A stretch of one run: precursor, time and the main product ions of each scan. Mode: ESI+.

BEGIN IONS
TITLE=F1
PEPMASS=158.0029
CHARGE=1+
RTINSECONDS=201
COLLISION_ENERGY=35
97.0191 47
107.0613 29
114.1306 3
115.1095 9
116.9959 100
118.0168 5
128.9986 4
139.1577 4
END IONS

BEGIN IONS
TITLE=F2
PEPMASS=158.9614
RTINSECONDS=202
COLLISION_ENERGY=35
97.0541 100
100.9614 3
107.0378 7
115.0096 21
117.0277 24
118.0163 11
129.0614 8
END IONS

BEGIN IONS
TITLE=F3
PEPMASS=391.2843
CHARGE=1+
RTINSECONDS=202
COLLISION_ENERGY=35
149.0768 100
167.0883 20
259.9421 8
260.7280 6
279.0128 30
END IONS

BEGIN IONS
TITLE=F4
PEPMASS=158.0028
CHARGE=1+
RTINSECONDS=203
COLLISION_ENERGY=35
95.0486 4
97.0566 49
107.0202 29
115.0277 8
117.0092 100
118.0522 5
128.9916 4
138.9869 4
END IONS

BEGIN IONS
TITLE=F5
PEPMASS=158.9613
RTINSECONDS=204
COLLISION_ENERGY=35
97.0235 100
100.9618 3
107.0758 6
115.0268 17
117.0190 21
118.1123 10
129.0649 8
END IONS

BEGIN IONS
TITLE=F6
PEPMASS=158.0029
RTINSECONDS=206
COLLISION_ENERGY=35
107.0099 30
117.0084 100
END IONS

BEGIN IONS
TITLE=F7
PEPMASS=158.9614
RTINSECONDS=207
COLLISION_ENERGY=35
97.0509 100
101.0755 3
107.1081 8
115.0807 20
117.0596 23
118.0957 10
128.9630 7
END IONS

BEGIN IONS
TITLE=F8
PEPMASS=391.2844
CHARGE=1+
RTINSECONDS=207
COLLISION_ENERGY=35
149.0525 100
167.0089 22
259.8054 4
279.0556 25
END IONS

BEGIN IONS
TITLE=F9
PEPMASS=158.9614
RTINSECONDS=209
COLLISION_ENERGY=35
97.0079 100
101.0262 3
107.0591 4
114.9822 20
117.0168 14
118.0273 12
129.0450 8
END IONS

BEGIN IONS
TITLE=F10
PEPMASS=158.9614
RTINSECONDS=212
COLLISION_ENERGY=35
97.0421 100
101.0759 3
107.1197 4
115.0507 18
116.9852 15
118.1088 10
129.0142 8
END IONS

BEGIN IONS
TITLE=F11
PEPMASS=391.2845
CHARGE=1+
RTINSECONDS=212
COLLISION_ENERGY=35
149.0789 100
167.0915 25
259.9130 7
278.2488 3
278.9616 29
END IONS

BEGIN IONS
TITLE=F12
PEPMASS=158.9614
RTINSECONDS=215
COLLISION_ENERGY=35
97.0172 100
101.0531 3
107.1174 4
115.0927 18
117.0063 12
118.0258 12
129.0262 8
END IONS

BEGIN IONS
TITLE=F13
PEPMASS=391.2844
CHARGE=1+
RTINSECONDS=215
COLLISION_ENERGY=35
149.0738 100
167.0608 18
278.9766 26
END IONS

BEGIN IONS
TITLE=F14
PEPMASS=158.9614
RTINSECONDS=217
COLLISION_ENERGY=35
97.0401 100
101.0309 4
107.1284 4
115.0105 19
117.0184 12
117.9971 11
129.0048 8
END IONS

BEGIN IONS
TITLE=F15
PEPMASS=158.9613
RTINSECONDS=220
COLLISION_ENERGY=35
97.0130 100
101.0469 3
107.1139 6
115.0270 18
117.0424 18
118.1450 10
128.9933 7
END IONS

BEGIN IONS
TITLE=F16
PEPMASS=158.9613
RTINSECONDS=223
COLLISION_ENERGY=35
97.0217 100
101.0146 3
107.0975 5
115.1512 16
117.0490 17
118.0856 11
129.0747 9
END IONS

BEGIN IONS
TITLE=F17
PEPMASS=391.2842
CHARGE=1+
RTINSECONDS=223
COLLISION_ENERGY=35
149.0496 100
167.0706 26
260.2794 12
278.8287 31
END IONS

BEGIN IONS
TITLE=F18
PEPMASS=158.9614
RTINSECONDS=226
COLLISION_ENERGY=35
96.9981 100
101.0513 3
107.0576 6
114.9623 21
117.0110 17
118.0222 12
129.0107 8
END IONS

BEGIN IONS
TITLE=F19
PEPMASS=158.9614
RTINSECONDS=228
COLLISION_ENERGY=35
97.0165 100
101.0756 2
107.1179 4
115.0246 20
117.0270 11
118.0241 11
129.0804 8
END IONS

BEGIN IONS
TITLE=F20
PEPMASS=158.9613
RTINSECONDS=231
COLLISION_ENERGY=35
97.0472 100
101.1050 3
107.0297 5
115.0033 17
117.0487 16
118.1142 10
128.9531 8
END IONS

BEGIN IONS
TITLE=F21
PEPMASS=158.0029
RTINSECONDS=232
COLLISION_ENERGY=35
95.0482 3
96.9975 47
106.9968 29
114.0415 2
115.0150 8
117.0022 100
118.0746 6
128.9659 4
139.1769 4
END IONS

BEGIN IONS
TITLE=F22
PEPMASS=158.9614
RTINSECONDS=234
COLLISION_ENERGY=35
97.0156 100
101.0116 3
107.0896 6
114.9105 19
117.0328 16
118.0683 10
129.0438 8
END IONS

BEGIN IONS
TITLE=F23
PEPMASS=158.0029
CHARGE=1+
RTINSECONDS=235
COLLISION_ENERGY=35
95.0640 3
97.0194 40
107.0115 30
115.0682 8
116.9974 100
118.1029 4
128.9927 4
139.0975 5
END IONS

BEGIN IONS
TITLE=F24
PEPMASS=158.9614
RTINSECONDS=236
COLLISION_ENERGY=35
97.0363 100
101.0854 2
107.0318 4
115.0502 16
116.9942 13
118.0936 11
129.0819 7
END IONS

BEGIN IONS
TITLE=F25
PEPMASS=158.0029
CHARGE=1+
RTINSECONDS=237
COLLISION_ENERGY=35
95.0519 3
97.0493 47
101.1081 2
107.1008 28
115.0969 8
117.0034 100
118.1376 5
129.0077 4
139.1627 4
END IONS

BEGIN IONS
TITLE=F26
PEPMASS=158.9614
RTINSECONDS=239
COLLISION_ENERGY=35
97.0111 100
101.0672 4
107.0823 4
114.9380 18
116.9900 12
118.1019 9
128.9536 8
END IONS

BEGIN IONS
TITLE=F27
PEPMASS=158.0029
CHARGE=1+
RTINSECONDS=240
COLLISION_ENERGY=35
95.0328 4
97.0511 49
107.0521 31
115.0382 8
117.0353 100
118.0679 5
128.9485 5
139.1630 5
END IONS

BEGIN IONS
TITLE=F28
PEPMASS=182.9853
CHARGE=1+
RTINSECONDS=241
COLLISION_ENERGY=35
139.0966 5
141.9551 100
165.0163 3
END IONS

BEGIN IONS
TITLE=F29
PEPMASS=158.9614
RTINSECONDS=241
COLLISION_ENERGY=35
97.0230 100
101.0378 4
107.0288 5
114.9961 19
117.0466 15
118.0709 10
128.9883 7
END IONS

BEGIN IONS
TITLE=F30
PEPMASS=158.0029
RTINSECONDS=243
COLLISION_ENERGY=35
107.0396 31
117.0152 100
END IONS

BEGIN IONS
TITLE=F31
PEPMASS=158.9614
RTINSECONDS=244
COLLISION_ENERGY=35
97.0312 100
101.0639 4
107.0342 5
114.9743 22
117.0067 17
117.9977 11
129.0667 8
END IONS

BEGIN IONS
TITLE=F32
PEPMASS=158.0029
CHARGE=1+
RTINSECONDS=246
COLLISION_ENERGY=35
107.0385 31
117.0425 100
END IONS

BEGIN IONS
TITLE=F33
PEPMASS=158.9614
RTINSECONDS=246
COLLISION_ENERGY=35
96.9945 100
101.0317 3
107.0482 4
114.9662 18
117.0334 12
118.0165 13
128.9259 9
END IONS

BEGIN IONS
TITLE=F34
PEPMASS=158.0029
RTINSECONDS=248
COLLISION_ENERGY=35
95.0803 3
97.0403 45
107.0178 31
114.0875 3
115.0960 8
117.0224 100
118.0604 5
129.0263 4
139.0694 5
END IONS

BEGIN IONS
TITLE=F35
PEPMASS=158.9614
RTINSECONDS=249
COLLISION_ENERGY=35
97.0235 100
107.0461 4
115.0994 17
117.0163 13
118.0334 9
129.0535 9
END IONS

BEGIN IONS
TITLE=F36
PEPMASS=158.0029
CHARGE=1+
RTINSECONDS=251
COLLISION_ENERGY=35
95.0825 3
97.0556 41
107.0558 31
115.0336 8
116.9972 100
118.0804 5
128.9934 4
139.0917 5
END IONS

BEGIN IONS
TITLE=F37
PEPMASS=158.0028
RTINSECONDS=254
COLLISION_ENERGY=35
107.0438 31
117.0367 100
END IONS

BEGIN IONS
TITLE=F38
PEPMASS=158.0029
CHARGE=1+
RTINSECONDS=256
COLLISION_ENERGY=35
95.1213 3
97.0575 43
106.9939 28
114.1461 2
115.0474 7
117.0004 100
118.0020 5
128.9843 4
139.0549 6
END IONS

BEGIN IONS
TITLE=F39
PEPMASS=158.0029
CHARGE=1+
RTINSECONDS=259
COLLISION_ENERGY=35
107.0295 31
117.0590 100
END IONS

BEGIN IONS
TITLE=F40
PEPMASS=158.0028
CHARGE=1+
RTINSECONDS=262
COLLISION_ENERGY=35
106.9982 31
116.9938 100
END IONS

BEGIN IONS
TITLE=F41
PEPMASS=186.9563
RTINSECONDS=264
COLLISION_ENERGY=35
88.1062 3
97.0249 18
115.0010 30
125.0053 25
129.0305 9
143.1699 17
145.9803 100
163.9545 9
END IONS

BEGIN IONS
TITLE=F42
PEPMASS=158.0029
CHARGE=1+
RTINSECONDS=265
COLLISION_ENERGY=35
107.0492 27
117.0473 100
END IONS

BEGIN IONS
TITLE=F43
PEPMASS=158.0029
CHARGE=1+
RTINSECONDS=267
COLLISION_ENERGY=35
107.0051 31
117.0347 100
END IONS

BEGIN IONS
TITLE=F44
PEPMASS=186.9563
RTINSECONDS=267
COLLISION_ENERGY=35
88.1068 2
97.0094 16
115.0418 33
125.0688 25
128.9747 10
142.8661 25
145.9286 100
163.9333 11
END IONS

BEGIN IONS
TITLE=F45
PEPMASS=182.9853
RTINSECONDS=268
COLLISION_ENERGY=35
138.9735 5
141.9446 100
159.8178 2
165.1456 3
END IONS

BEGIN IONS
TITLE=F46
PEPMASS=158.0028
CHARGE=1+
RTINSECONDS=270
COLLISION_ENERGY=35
107.0883 30
117.0092 100
END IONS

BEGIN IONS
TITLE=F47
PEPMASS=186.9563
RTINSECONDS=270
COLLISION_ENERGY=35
97.0475 17
99.0923 2
114.9902 29
124.9752 24
129.0683 9
143.0703 24
145.9646 100
155.0822 2
163.9092 12
END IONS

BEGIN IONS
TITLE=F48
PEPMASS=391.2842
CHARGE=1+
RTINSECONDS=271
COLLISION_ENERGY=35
149.0634 100
167.1480 24
259.8507 4
278.9139 37
373.2237 3
END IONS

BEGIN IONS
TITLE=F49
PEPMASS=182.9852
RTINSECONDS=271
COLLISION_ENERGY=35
139.0709 5
142.0002 100
END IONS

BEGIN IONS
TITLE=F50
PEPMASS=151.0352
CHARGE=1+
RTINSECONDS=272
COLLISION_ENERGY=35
110.1243 100
111.0546 4
127.8988 4
END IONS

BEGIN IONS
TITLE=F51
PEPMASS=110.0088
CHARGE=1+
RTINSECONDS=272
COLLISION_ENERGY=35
69.0678 33
82.1011 100
97.9141 26
END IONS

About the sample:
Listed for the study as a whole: Physcomitrium patens, blank sample
Acquired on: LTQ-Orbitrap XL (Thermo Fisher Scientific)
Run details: organism: Physcomitrium patens; tissue: gametophore; strain: Gransden; treatment: 18O treatment
Dataset: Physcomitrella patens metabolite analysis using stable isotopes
